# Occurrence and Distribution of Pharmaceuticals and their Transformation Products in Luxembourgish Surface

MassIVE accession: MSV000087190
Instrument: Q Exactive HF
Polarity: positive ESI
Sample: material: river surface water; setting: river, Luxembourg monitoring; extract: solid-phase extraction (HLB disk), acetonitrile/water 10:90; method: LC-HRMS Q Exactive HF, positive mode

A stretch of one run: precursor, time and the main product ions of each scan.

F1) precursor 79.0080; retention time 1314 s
61.011 | 0.35
62.019 | 0.09
62.990 | 0.04
63.998 | 1.00

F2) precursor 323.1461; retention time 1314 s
62.982 | 0.02
69.070 | 0.01
83.086 | 0.01
91.032 | 0.01
95.086 | 0.03
138.138 | 0.01
155.969 | 0.01
208.884 | 0.02
220.884 | 0.03
232.883 | 0.02
234.899 | 0.02
235.131 | 0.04
236.879 | 0.02
250.894 | 0.03
263.127 | 0.01
264.910 | 0.03
281.782 | 0.01
288.998 | 0.01
305.172 | 0.02
314.219 | 0.02
323.146 | 1.00

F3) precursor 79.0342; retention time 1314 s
61.011 | 0.34
62.019 | 0.08
62.990 | 0.04
63.998 | 1.00

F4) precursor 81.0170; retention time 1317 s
63.007 | 0.21
64.014 | 0.05
64.986 | 0.02
65.994 | 0.60
79.054 | 0.02
81.017 | 1.00

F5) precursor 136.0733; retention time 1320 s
91.054 | 1.00
108.081 | 0.74
121.093 | 0.73
129.873 | 0.65

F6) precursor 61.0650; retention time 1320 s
61.011 | 0.18
61.040 | 0.05
61.065 | 1.00
61.084 | 0.20

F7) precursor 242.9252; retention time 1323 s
106.951 | 0.06
180.063 | 1.00
197.090 | 0.27

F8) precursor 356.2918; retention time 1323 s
63.030 | 0.06
76.918 | 0.06
142.939 | 0.29
175.846 | 0.05
256.170 | 0.05
257.108 | 0.05
271.142 | 0.10
275.314 | 0.05
356.287 | 1.00

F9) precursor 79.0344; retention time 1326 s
61.011 | 0.35
62.019 | 0.08
62.990 | 0.03
63.998 | 1.00

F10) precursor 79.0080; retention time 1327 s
61.011 | 0.34
62.019 | 0.08
62.990 | 0.04
63.998 | 1.00

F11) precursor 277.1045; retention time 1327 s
81.070 | 0.09
93.070 | 0.06
107.086 | 0.07
109.101 | 0.09
114.900 | 0.05
165.128 | 0.07
179.143 | 0.07
203.784 | 0.06
235.203 | 0.06
272.968 | 0.05
277.103 | 1.00

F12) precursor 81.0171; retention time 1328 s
63.007 | 0.20
64.014 | 0.05
64.986 | 0.02
65.994 | 0.58
81.017 | 1.00

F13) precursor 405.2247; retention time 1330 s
60.057 | 0.04
66.986 | 0.04
76.007 | 0.04
77.914 | 0.04
94.928 | 0.04
109.056 | 0.04
161.839 | 0.05
346.135 | 0.05
380.845 | 0.05
405.224 | 1.00

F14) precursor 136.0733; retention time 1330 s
57.035 | 0.17
95.083 | 0.18
120.884 | 0.19
131.123 | 0.18
136.076 | 1.00

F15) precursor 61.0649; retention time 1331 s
61.011 | 0.17
61.040 | 0.04
61.065 | 1.00
61.084 | 0.20

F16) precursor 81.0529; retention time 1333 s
63.007 | 0.36
64.014 | 0.08
64.986 | 0.04
65.994 | 1.00
81.053 | 0.82

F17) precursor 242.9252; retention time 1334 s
105.034 | 0.02
106.951 | 0.07
180.063 | 1.00
197.090 | 0.29

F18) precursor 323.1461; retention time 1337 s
50.898 | 0.02
62.046 | 0.01
62.982 | 0.03
69.070 | 0.02
83.085 | 0.03
84.937 | 0.01
95.086 | 0.03
97.101 | 0.03
101.920 | 0.01
135.086 | 0.02
135.117 | 0.02
186.953 | 0.02
208.883 | 0.02
235.130 | 0.02
250.894 | 0.04
255.059 | 0.03
264.910 | 0.03
291.157 | 0.02
305.134 | 0.02
305.172 | 0.04
323.146 | 1.00

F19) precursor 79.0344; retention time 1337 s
61.011 | 0.34
62.019 | 0.09
62.990 | 0.04
63.998 | 1.00

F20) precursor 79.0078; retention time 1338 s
61.011 | 0.34
62.019 | 0.08
62.990 | 0.04
63.998 | 1.00

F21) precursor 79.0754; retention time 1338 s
61.011 | 0.34
62.019 | 0.08
62.990 | 0.04
63.998 | 1.00

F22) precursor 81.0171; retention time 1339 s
63.007 | 0.22
64.014 | 0.05
64.986 | 0.02
65.994 | 0.62
79.054 | 0.02
81.017 | 1.00

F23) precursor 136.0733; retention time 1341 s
136.022 | 1.00
136.062 | 0.50
136.076 | 0.11
136.112 | 0.15

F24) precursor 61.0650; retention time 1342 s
61.011 | 0.13
61.040 | 0.04
61.065 | 1.00
61.084 | 0.22

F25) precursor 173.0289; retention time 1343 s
116.966 | 0.06
130.982 | 0.09
144.998 | 0.10
156.998 | 0.06
159.013 | 1.00
173.029 | 0.28

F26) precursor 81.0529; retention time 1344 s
63.007 | 0.34
64.014 | 0.09
64.986 | 0.03
65.994 | 1.00
79.054 | 0.02
81.053 | 0.88

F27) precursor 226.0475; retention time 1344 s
78.091 | 0.02
81.070 | 0.03
83.086 | 0.04
95.086 | 0.04
100.076 | 0.03
107.049 | 0.03
111.117 | 0.04
113.866 | 0.03
120.056 | 0.04
121.101 | 0.03
163.148 | 0.03
180.175 | 0.04
191.180 | 0.03
194.116 | 0.03
212.762 | 0.03
216.820 | 0.02
218.893 | 0.03
226.048 | 1.00

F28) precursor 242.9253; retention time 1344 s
106.951 | 0.04
180.063 | 1.00
197.090 | 0.26

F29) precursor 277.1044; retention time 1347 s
57.070 | 0.06
62.982 | 0.06
69.070 | 0.07
75.889 | 0.04
81.070 | 0.08
85.907 | 0.05
96.045 | 0.10
108.986 | 0.05
112.973 | 0.05
149.133 | 0.06
179.143 | 0.11
179.915 | 0.05
208.884 | 0.05
235.169 | 0.10
277.102 | 1.00

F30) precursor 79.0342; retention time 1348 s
61.011 | 0.34
62.019 | 0.08
62.990 | 0.04
63.998 | 1.00

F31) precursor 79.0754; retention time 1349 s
61.011 | 0.34
62.019 | 0.08
62.990 | 0.03
63.998 | 1.00

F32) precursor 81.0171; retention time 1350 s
63.007 | 0.21
64.014 | 0.05
64.986 | 0.02
65.994 | 0.60
79.054 | 0.01
81.017 | 1.00

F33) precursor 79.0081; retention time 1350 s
61.011 | 0.34
62.019 | 0.09
62.990 | 0.04
63.998 | 1.00

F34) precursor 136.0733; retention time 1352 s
64.023 | 0.13
69.102 | 0.13
91.089 | 0.12
94.871 | 0.13
116.850 | 0.12
124.110 | 0.15
136.076 | 1.00

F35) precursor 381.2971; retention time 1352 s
178.946 | 0.04
180.064 | 0.04
183.027 | 0.07
290.065 | 0.04
314.272 | 0.04
325.861 | 0.04
381.297 | 1.00

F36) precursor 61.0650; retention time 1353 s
61.011 | 0.20
61.040 | 0.05
61.065 | 1.00
61.084 | 0.26

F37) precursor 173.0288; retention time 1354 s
111.044 | 0.02
116.966 | 0.05
130.982 | 0.09
144.998 | 0.10
155.071 | 0.02
156.998 | 0.06
159.013 | 1.00
173.029 | 0.32

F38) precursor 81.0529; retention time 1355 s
63.007 | 0.23
64.014 | 0.05
64.986 | 0.02
65.994 | 0.67
79.054 | 0.02
81.053 | 1.00

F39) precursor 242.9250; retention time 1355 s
106.951 | 0.05
180.063 | 1.00
197.090 | 0.30

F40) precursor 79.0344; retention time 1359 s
61.011 | 0.35
62.019 | 0.08
62.990 | 0.04
63.998 | 1.00

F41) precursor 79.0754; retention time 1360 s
61.011 | 0.35
62.019 | 0.09
62.990 | 0.04
63.998 | 1.00

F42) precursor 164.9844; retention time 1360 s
62.982 | 0.06
68.982 | 0.03
76.072 | 0.03
86.993 | 0.05
101.008 | 0.13
104.964 | 0.13
105.003 | 0.10
109.101 | 0.04
119.019 | 1.00
119.086 | 0.04
133.035 | 0.41
137.030 | 0.40
151.045 | 0.13

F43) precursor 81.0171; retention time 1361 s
63.007 | 0.21
64.014 | 0.05
64.986 | 0.02
65.994 | 0.60
79.054 | 0.01
81.017 | 1.00

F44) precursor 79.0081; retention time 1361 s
61.011 | 0.35
62.019 | 0.08
62.990 | 0.04
63.998 | 1.00

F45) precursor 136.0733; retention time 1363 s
53.895 | 0.19
61.942 | 0.20
136.076 | 1.00

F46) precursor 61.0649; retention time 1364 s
61.011 | 0.27
61.040 | 0.05
61.065 | 1.00
61.084 | 0.28

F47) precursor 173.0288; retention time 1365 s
116.966 | 0.04
130.982 | 0.09
144.998 | 0.11
156.998 | 0.06
159.013 | 1.00
173.029 | 0.27

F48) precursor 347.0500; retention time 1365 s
72.904 | 0.02
84.868 | 0.02
99.929 | 0.01
104.915 | 0.02
116.065 | 0.01
167.032 | 0.19
185.042 | 0.03
185.112 | 0.02
203.008 | 0.16
210.894 | 0.03
278.341 | 0.02
347.051 | 1.00

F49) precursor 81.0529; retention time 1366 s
63.007 | 0.36
64.014 | 0.08
64.986 | 0.03
65.994 | 1.00
81.053 | 0.69

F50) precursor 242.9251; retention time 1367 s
105.034 | 0.02
106.951 | 0.06
180.063 | 1.00
197.090 | 0.29

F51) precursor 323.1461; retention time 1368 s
62.982 | 0.02
69.070 | 0.02
81.070 | 0.02
83.086 | 0.02
96.026 | 0.01
97.101 | 0.02
186.913 | 0.02
220.883 | 0.03
235.131 | 0.04
252.135 | 0.02
265.104 | 0.02
305.172 | 0.02
323.146 | 1.00

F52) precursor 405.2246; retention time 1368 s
54.984 | 0.03
64.978 | 0.09
107.040 | 0.03
114.073 | 0.04
164.878 | 0.04
189.803 | 0.03
239.063 | 0.03
280.058 | 0.03
281.003 | 0.03
365.993 | 0.04
405.224 | 1.00

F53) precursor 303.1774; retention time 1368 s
72.881 | 0.01
81.070 | 0.01
95.086 | 0.01
167.008 | 0.01
303.178 | 1.00

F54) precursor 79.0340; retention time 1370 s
61.011 | 0.35
62.019 | 0.09
62.990 | 0.04
63.998 | 1.00

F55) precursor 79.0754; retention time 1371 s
61.011 | 0.34
62.019 | 0.08
62.990 | 0.04
63.998 | 1.00

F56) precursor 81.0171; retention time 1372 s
63.007 | 0.22
64.014 | 0.05
64.986 | 0.02
65.994 | 0.61
81.017 | 1.00

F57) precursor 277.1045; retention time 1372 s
67.054 | 0.06
69.070 | 0.10
80.050 | 0.06
96.045 | 0.07
121.102 | 0.05
179.144 | 0.08
235.169 | 0.06
244.940 | 0.05
250.739 | 0.04
271.991 | 0.06
277.102 | 1.00

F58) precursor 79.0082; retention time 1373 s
61.011 | 0.34
62.019 | 0.08
62.990 | 0.04
63.998 | 1.00

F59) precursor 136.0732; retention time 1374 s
58.984 | 0.15
68.069 | 0.13
136.076 | 1.00

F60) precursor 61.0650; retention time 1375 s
61.011 | 0.26
61.040 | 0.04
61.065 | 1.00
61.084 | 0.28
